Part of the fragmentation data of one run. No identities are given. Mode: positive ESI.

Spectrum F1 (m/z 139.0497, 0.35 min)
66.032 148
68.047 32
80.943 32
93.040 630
95.056 116
121.033 999

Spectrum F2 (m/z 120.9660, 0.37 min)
53.004 49
61.042 890
61.067 469
79.078 102
79.991 265
120.967 999

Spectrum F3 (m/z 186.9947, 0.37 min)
104.993 999
112.896 351
186.995 274

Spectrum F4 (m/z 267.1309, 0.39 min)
104.109 66
112.896 53
114.893 110
116.889 70
163.108 22
166.953 89
168.950 229
193.041 36
203.146 49
206.979 37
209.018 50
223.144 51
250.106 305
267.132 999

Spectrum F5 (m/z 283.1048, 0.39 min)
55.027 6
96.954 15
112.895 45
114.889 25
114.960 130
118.887 16
150.979 38
171.024 71
200.069 33
201.073 77
207.014 76
227.089 58
283.102 999

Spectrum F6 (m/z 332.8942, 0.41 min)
136.941 999
234.918 705
332.896 161

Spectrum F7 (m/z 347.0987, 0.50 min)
120.966 999
287.077 838
293.186 33
305.090 24
329.208 46
347.099 432

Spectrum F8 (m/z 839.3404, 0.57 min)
425.136 298
453.167 999
839.340 102

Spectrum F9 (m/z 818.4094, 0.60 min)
119.085 110
135.080 27
281.138 57
387.180 252
404.207 140
415.211 999
432.238 508
818.409 223

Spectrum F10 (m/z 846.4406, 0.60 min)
119.086 125
135.080 41
281.138 95
295.117 25
397.201 25
415.211 999
432.237 415
846.441 156

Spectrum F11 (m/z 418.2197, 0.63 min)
91.055 30
119.085 726
120.088 574
121.067 34
121.094 102
122.096 40
133.068 33
135.078 54
358.188 51
383.213 45
400.203 39
401.197 27
401.312 46
418.220 999

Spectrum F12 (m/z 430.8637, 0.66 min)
119.086 365
120.093 38
129.052 29
133.064 999
135.081 50
136.080 60
151.077 21
270.235 57
279.119 158
297.132 644
371.136 66
413.204 140
414.199 315
415.224 238

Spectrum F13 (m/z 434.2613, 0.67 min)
107.086 44
108.090 26
119.086 551
120.089 368
121.092 96
135.080 215
136.084 144
137.086 59
281.138 34
282.142 82
283.144 102
399.207 28
416.215 48
417.218 999

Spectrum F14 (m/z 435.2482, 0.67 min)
107.086 30
119.085 258
120.089 261
121.092 71
135.079 110
136.084 92
137.085 52
138.088 21
282.145 24
283.143 45
284.145 47
417.218 46
418.221 999
435.251 167

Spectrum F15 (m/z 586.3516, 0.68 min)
104.108 34
184.073 233
371.227 53
550.330 93
568.338 999
586.351 488

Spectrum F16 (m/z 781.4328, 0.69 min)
367.219 66
437.193 999
453.169 153
455.164 58
721.378 40

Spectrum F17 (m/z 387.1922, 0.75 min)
83.050 36
105.069 20
175.014 400
227.048 35
231.077 60
258.059 29
275.068 102
313.120 74
314.122 205
331.130 999
370.186 308
387.192 895

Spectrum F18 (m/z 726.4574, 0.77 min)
119.086 132
135.080 31
277.214 42
281.138 61
295.227 113
397.198 28
415.212 999
432.239 291
726.454 60

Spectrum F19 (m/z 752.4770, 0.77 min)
119.086 106
135.080 32
281.138 65
303.232 27
415.211 999
432.238 241
752.471 41

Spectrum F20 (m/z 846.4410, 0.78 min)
119.085 97
135.080 28
281.138 71
415.211 999
432.238 270
846.442 101

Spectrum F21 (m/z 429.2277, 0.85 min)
83.052 53
98.985 95
119.085 549
133.101 302
175.017 78
208.952 85
257.058 49
295.165 40
309.172 89
313.120 511
318.921 114
369.183 537
369.217 41
429.229 999

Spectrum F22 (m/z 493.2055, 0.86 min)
97.079 73
184.076 158
275.065 133
321.030 86
331.130 118
363.168 168
364.177 135
377.091 67
387.192 301
395.104 389
433.155 287
451.163 999
476.286 121
476.311 117

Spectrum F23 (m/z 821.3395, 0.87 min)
407.138 125
407.183 226
437.195 311
453.167 999

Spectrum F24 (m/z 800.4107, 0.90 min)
119.086 94
135.080 24
219.101 24
281.137 68
313.121 75
369.182 479
385.206 28
386.207 228
399.194 50
415.212 999
432.239 274
453.166 111
454.169 130
800.414 250

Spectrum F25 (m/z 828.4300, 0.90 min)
119.085 159
247.135 28
263.129 144
397.200 835
414.227 999
415.211 192
432.238 112
460.265 22
828.434 193

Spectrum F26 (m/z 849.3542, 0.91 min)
415.212 43
416.218 75
417.219 67
418.220 47
433.241 27
434.243 22
435.156 999
437.193 64
453.169 154

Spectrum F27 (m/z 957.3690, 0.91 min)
416.220 32
453.165 999
487.101 31
543.170 210
543.325 30
957.369 337

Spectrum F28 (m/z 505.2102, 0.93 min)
83.055 21
88.113 37
105.069 72
119.085 25
163.014 30
337.026 498
367.197 82
381.172 31
393.069 167
393.089 952
394.418 62
423.169 81
449.145 999

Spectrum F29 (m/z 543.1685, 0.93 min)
104.108 30
184.074 234
185.076 60
413.057 18
414.060 21
437.191 20
469.123 18
470.120 63
487.103 406
525.185 22
525.306 27
525.327 40
526.181 176
543.164 999

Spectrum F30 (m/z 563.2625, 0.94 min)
59.063 109
119.087 8
301.217 6
423.186 12
441.175 23
451.172 24
459.182 14
459.202 15
485.206 9
503.120 24
503.213 15
527.096 12
545.422 6
563.263 999

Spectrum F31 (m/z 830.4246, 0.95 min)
119.086 118
135.080 28
281.138 95
343.132 97
397.208 33
398.202 85
399.192 665
414.232 82
415.212 999
416.221 370
417.224 32
432.239 325
438.183 36
830.429 423

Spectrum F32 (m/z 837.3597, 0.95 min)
422.207 23
423.157 707
435.170 24
437.193 43
439.198 32
453.168 999
495.215 489
777.385 23
837.353 148

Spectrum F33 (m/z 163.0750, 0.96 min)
50.021 42
51.029 56
77.040 761
77.065 21
102.969 48
105.036 928
122.072 35
163.077 999

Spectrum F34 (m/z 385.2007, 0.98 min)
105.070 28
119.087 39
133.064 999
233.111 37
235.130 52
251.127 619
325.226 33
333.299 26
350.281 36
367.187 41
368.279 28
368.289 27

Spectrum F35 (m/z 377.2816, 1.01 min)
59.063 57
98.977 40
149.097 26
196.917 21
214.950 46
256.965 999
274.976 313
292.988 47
316.986 22
317.020 45
335.037 26

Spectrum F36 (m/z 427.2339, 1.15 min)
59.062 301
88.111 25
119.084 88
159.116 17
323.028 96
369.193 51
392.325 80
410.217 81
410.229 27
427.230 999

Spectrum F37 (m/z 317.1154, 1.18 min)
81.071 47
98.975 63
156.147 48
162.137 42
196.942 73
246.232 82
256.964 206
264.239 208
274.976 113
282.248 284
299.223 66
299.276 57
300.260 163
317.114 999

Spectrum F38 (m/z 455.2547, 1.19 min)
59.063 729
119.088 24
149.020 27
150.023 36
335.194 52
384.330 29
420.255 30
438.347 62
455.256 999

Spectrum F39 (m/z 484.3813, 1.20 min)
88.114 221
89.065 83
133.086 86
184.073 278
185.076 141
186.080 130
263.115 78
327.194 32
327.210 103
397.205 48
423.334 37
449.344 51
467.358 544
484.385 999

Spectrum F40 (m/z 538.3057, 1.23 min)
104.109 134
184.074 54
283.046 39
343.197 32
476.315 50
479.210 38
497.272 38
503.392 90
508.763 103
521.217 52
521.234 72
526.322 53
532.269 53
538.306 999

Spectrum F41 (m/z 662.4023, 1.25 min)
184.074 192
319.195 34
494.330 18
499.223 26
502.258 65
520.337 26
544.332 36
544.358 19
545.345 40
558.289 371
602.258 72
602.326 141
642.306 29
662.402 999

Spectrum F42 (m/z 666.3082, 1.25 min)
104.107 55
184.076 87
282.037 19
367.194 155
503.183 48
503.207 12
520.340 253
525.219 10
531.755 12
547.219 31
550.261 136
568.344 15
606.285 316
666.305 999

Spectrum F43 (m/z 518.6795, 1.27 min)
104.106 590
119.089 386
125.003 322
135.080 205
184.073 999
415.215 780
421.357 393
449.192 250
459.251 347
462.264 127
494.326 131
500.321 725
501.264 396
516.310 516

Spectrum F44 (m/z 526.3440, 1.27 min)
86.097 16
104.109 40
131.006 15
133.086 13
161.017 19
181.024 10
327.204 38
337.269 31
343.276 24
385.276 105
423.244 30
467.276 204
496.780 11
526.340 999

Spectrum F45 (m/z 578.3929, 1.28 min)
104.108 29
184.073 152
502.329 55
520.339 999
578.389 105

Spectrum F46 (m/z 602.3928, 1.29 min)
104.108 31
184.073 120
526.326 59
544.339 999
602.391 111

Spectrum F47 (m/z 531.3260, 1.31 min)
86.097 27
104.104 75
124.996 33
184.071 192
337.283 26
354.183 56
483.238 101
483.265 27
486.288 113
501.788 28
502.331 274
502.362 28
520.336 475
531.324 999

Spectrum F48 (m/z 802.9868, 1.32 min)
104.106 61
184.072 50
483.240 51
502.335 32
507.251 32
520.337 316
521.341 50
526.324 59
542.324 432
543.323 88
544.337 159
544.365 54
566.327 256
802.992 999

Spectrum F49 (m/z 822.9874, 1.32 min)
104.107 45
184.077 13
502.316 15
502.333 9
520.340 26
526.325 21
543.318 17
551.317 35
551.815 15
558.278 9
563.309 34
582.295 19
637.400 15
822.981 999

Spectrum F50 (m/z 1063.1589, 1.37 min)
104.107 10
184.072 17
483.245 9
502.327 10
520.339 169
526.329 12
534.353 9
542.320 20
543.328 22
544.340 145
1039.674 27
1040.675 16
1061.658 25
1063.162 999

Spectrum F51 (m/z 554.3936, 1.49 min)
184.073 448
478.328 38
496.340 999
554.391 125

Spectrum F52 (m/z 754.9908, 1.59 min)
104.108 85
184.072 91
459.246 204
478.329 89
496.338 715
497.347 26
518.319 879
754.990 999

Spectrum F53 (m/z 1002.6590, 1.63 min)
184.076 7
459.251 10
478.325 13
496.341 74
506.373 8
510.356 7
518.317 36
754.995 8
910.551 10
991.672 191
992.669 14
999.425 8
999.564 6
1002.658 999

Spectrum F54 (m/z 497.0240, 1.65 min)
86.098 64
104.108 262
105.111 62
125.000 98
166.063 30
184.074 999
185.077 281
258.110 33
313.274 46
314.277 66
420.260 24
478.330 133
479.333 404

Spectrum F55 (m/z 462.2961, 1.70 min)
223.052 58
290.285 143
308.297 139
333.063 40
341.020 99
388.259 34
389.128 101
429.093 59
434.154 73
444.288 106
444.301 42
445.124 79
445.190 508
462.301 999

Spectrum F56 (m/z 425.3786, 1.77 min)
89.061 230
90.066 81
133.087 306
134.090 102
152.101 34
177.112 96
178.115 35
195.128 45
196.124 33
239.149 999
240.153 886
407.340 42
408.260 34
408.340 832

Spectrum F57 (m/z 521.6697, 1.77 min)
86.098 35
104.108 196
125.000 58
166.060 21
184.074 999
185.076 20
258.112 30
339.289 64
445.270 23
503.331 29
504.247 23
504.343 380

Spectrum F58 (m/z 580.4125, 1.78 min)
104.107 21
184.073 150
504.342 64
522.355 999
580.410 138

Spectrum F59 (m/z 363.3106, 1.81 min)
89.062 250
124.971 66
133.087 135
193.032 49
195.123 804
203.155 101
253.050 94
275.102 98
292.201 122
303.219 999
304.218 62
321.234 504
328.219 65
363.308 530

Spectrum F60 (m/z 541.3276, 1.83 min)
86.099 10
104.108 56
240.105 10
321.212 19
339.290 29
457.202 27
475.212 14
481.189 11
501.231 13
504.278 20
504.345 115
511.794 60
539.591 18
541.331 999

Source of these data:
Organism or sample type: Rattus norvegicus
This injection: treatment: ad libitum feeding; time: 52 weeks of diet; genotype: low capacity runner; feeding state: Fed; method: reversed phase LC-QTOF; material: plasma
Title: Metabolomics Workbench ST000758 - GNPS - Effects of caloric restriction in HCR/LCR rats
